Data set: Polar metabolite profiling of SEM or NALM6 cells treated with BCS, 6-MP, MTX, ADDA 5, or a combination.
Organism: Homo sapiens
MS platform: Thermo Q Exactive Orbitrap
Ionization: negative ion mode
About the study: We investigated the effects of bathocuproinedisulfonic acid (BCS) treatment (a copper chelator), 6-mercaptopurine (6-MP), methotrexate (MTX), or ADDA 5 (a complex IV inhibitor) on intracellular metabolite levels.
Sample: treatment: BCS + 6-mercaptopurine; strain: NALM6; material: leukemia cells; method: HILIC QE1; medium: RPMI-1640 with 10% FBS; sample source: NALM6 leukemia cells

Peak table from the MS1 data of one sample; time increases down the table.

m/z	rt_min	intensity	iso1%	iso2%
218.036	6.26	3.5e6	-	-
270.008	6.26	3.0e6	13	-
327.048	6.26	2.7e6	16	-
106.996	6.26	2.7e6	-	-
278.013	6.26	2.1e6	-	-
130.023	6.26	1.7e6	-	-
406.068	6.26	1.3e6	-	-
586.994	6.26	1.3e6	-	-
406.045	6.26	1.3e6	-	-
461.076	6.26	1.3e6	-	-
375.075	6.26	1.3e6	-	-
320.044	6.26	1.2e6	-	-
275.022	6.26	9.2e5	-	-
276.988	6.26	7.9e5	-	-
263.023	6.26	5.0e5	-	-
323.043	6.28	6.9e5	-	-
290.100	6.28	1.4e6	-	-
75.009	6.34	4.3e6	-	-
377.034	6.34	1.0e6	-	-
229.036	6.34	7.6e5	-	-
350.073	6.34	5.2e5	-	-
270.008	6.36	2.0e6	-	-
322.003	6.36	1.1e6	-	-
138.986	6.36	2.8e6	-	-
189.052	6.36	1.7e6	-	-
112.988	6.36	1.3e6	-	-
98.025	6.36	1.0e6	-	-
278.013	6.36	1.0e6	-	-
152.059	6.36	9.7e5	-	-
183.041	6.36	8.5e5	-	-
143.035	6.36	6.6e5	-	-
222.062	6.36	6.3e5	-	-
212.075	6.36	5.6e5	-	-
177.031	6.36	5.2e5	-	-
327.048	6.38	2.8e6	-	-
305.033	6.39	6.3e6	-	-
257.031	6.39	2.1e6	-	-
249.044	6.39	1.2e6	-	-
243.051	6.39	7.2e5	-	-
82.030	6.42	7.6e5	-	-
493.065	6.44	5.7e6	20	-
293.052	6.44	5.2e6	14	-
335.017	6.44	5.2e6	-	-
320.063	6.44	5.1e6	10	-
364.991	6.44	3.5e6	18	14
233.031	6.44	3.3e6	-	-
403.061	6.44	3.1e6	18	-
409.044	6.44	2.5e6	13	-
323.063	6.44	2.4e6	-	-
382.966	6.44	2.3e6	16	9
162.041	6.44	2.3e6	-	-
455.041	6.44	2.3e6	28	-
88.988	6.44	2.2e6	-	-
390.037	6.44	2.1e6	-	-
230.067	6.44	2.0e6	13	-
110.025	6.44	2.0e6	-	-
382.064	6.44	1.9e6	-	-
86.025	6.44	1.9e6	-	-
390.050	6.44	1.9e6	-	-
255.063	6.44	1.8e6	-	-
364.051	6.44	1.6e6	-	-
247.046	6.44	1.6e6	-	-
406.044	6.44	1.5e6	-	-
381.079	6.44	1.5e6	25	-
110.991	6.44	1.4e6	-	-
189.041	6.44	1.3e6	-	-
350.976	6.44	1.3e6	19	-
346.079	6.44	1.3e6	-	-
248.078	6.44	1.3e6	-	-
259.046	6.44	1.2e6	-	-
276.988	6.44	1.2e6	-	-
229.987	6.44	1.1e6	-	-
302.053	6.44	1.1e6	-	-
245.031	6.44	1.0e6	-	-
426.938	6.44	1.0e6	26	6
168.013	6.44	1.0e6	-	-
511.076	6.44	9.9e5	-	-
549.989	6.44	9.8e5	-	-
161.009	6.44	9.6e5	-	-
275.998	6.44	9.2e5	-	-
319.079	6.44	9.0e5	7	-
274.001	6.44	8.8e5	-	-
449.075	6.44	8.8e5	-	-
148.034	6.44	8.4e5	-	-
389.074	6.44	8.2e5	-	-
335.062	6.44	8.0e5	-	-
158.046	6.44	7.6e5	-	-
406.068	6.44	7.4e5	-	-
222.062	6.44	7.0e5	-	-
551.108	6.44	6.9e5	-	-
192.030	6.44	6.8e5	-	-
183.013	6.44	6.8e5	-	-
293.177	6.44	6.6e5	-	-
356.987	6.44	6.3e5	-	-
263.041	6.44	6.2e5	-	-
163.077	6.44	6.1e5	-	-
155.018	6.44	6.0e5	-	-
377.074	6.44	6.0e5	-	-
242.177	6.44	5.8e5	-	-
408.048	6.44	5.6e5	-	-
689.025	6.44	5.5e5	-	-
311.089	6.44	5.4e5	-	-
389.054	6.44	5.1e5	-	-
408.060	6.44	5.0e5	-	-
273.977	6.44	4.8e5	-	-
325.998	6.44	4.8e5	-	-
491.086	6.44	4.7e5	-	-
510.079	6.44	4.6e5	-	-
255.234	6.46	1.6e6	-	-
275.014	6.46	1.3e6	-	-
294.084	6.46	7.2e5	-	-
414.079	6.46	5.6e5	-	-
191.039	6.47	4.0e6	-	-
206.031	6.47	3.5e6	-	-
181.992	6.47	2.6e6	-	-
201.042	6.47	2.4e6	-	-
138.002	6.47	2.3e6	-	-
167.005	6.47	2.3e6	-	-
209.031	6.47	1.9e6	-	-
183.078	6.47	1.9e6	-	-
229.959	6.47	1.8e6	-	-
330.047	6.47	1.7e6	29	-
192.023	6.47	1.6e6	-	-
151.997	6.47	1.6e6	-	-
245.972	6.47	1.4e6	-	-
402.992	6.47	1.4e6	-	-
219.051	6.47	1.2e6	-	-
161.046	6.47	1.2e6	-	-
142.023	6.47	1.2e6	-	-
100.041	6.47	1.2e6	-	-
215.020	6.47	1.1e6	-	-
362.994	6.47	1.1e6	-	-
229.977	6.47	9.7e5	-	-
123.015	6.47	8.8e5	-	-
83.014	6.47	8.2e5	-	-
166.015	6.47	8.0e5	-	-
157.014	6.47	7.9e5	-	-
290.100	6.47	7.9e5	-	-
263.078	6.47	7.8e5	-	-
217.036	6.47	7.5e5	-	-
102.020	6.47	7.5e5	-	-
260.994	6.47	7.4e5	-	-
291.975	6.47	7.3e5	-	-
492.082	6.47	7.0e5	-	-
243.063	6.47	6.7e5	-	-
362.085	6.47	6.4e5	-	-
76.970	6.47	5.6e5	-	-
334.060	6.47	5.6e5	-	-
200.057	6.47	5.6e5	-	-
413.085	6.47	5.5e5	-	-
228.013	6.47	5.3e5	-	-
375.058	6.47	5.1e5	-	-
137.025	6.47	5.1e5	-	-
410.961	6.47	4.9e5	-	-
81.046	6.47	4.9e5	-	-
284.042	6.47	4.9e5	-	-
185.969	6.47	4.8e5	-	-
154.023	6.47	4.7e5	-	-
193.008	6.47	4.7e5	-	-
154.015	6.52	6.8e6	-	-
245.044	6.52	6.5e6	-	-
320.999	6.52	3.3e6	-	-
109.041	6.52	3.2e6	-	-
365.054	6.52	2.8e6	10	-
437.075	6.52	2.6e6	21	-
363.039	6.52	2.4e6	-	-
153.031	6.52	1.9e6	-	-
291.084	6.52	1.8e6	-	-
246.062	6.52	1.7e6	-	-
195.051	6.52	1.6e6	-	-
467.086	6.52	1.5e6	19	-
664.119	6.52	1.5e6	20	-
316.991	6.52	1.4e6	-	-
465.070	6.52	1.4e6	-	-
157.062	6.52	1.2e6	-	-
353.054	6.52	1.0e6	-	-
428.096	6.52	1.0e6	-	-
277.057	6.52	9.4e5	-	-
283.265	6.52	7.4e5	-	-
89.007	6.52	7.3e5	-	-
349.014	6.52	7.2e5	-	-
436.079	6.52	7.1e5	-	-
318.084	6.52	7.1e5	-	-
350.054	6.52	6.9e5	-	-
134.048	6.52	6.8e5	-	-
381.049	6.52	6.7e5	-	-
345.075	6.52	6.6e5	-	-
88.041	6.52	6.6e5	-	-
356.111	6.52	6.6e5	-	-
234.062	6.52	6.4e5	-	-
383.065	6.52	5.7e5	-	-
264.073	6.52	5.5e5	-	-
74.025	6.52	5.4e5	-	-
328.014	6.52	5.1e5	-	-
112.041	6.52	4.8e5	-	-
160.992	6.52	4.6e5	-	-
308.067	6.61	5.4e6	-	-
320.998	6.61	3.7e6	-	-
339.074	6.61	3.4e6	14	-
231.051	6.61	3.2e6	15	-
